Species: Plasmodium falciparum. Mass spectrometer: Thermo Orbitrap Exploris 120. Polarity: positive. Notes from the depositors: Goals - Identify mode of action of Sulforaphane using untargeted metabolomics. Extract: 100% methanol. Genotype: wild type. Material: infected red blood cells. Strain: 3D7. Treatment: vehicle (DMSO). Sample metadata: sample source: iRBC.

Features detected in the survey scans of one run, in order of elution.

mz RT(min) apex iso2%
212.104 10.37 7.0e5 -
808.585 10.37 4.3e5 -
437.749 10.37 3.7e5 -
84.510 10.37 3.7e5 -
561.154 10.37 3.5e5 -
760.759 10.37 3.3e5 -
332.147 10.37 2.8e5 -
724.083 10.37 2.8e5 -
349.067 10.37 2.7e5 -
81.045 10.38 1.3e6 -
212.090 10.38 1.1e6 -
149.128 10.38 8.9e5 -
763.605 10.38 6.8e5 -
679.481 10.38 3.6e5 -
177.087 10.38 3.5e5 -
684.482 10.38 3.4e5 -
130.086 10.38 2.6e5 -
212.110 10.38 2.3e5 -
335.064 10.38 2.2e5 -
811.604 10.38 2.2e5 -
1014.646 10.38 2.2e5 -
198.124 10.40 1.9e6 -
437.247 10.40 1.4e6 -
73.903 10.40 9.6e5 -
668.110 10.40 5.5e5 -
213.092 10.40 4.4e5 -
996.674 10.40 4.1e5 -
675.101 10.40 4.0e5 -
124.059 10.40 3.5e5 -
735.573 10.41 1.1e6 -
239.139 10.41 9.8e5 -
996.173 10.41 7.9e5 -
524.058 10.41 7.3e5 -
353.075 10.41 6.1e5 -
817.707 10.41 5.7e5 -
227.183 10.41 3.4e5 -
812.673 10.41 2.6e5 -
441.344 10.41 2.4e5 -
214.099 10.43 1.1e6 -
787.669 10.43 1.1e6 -
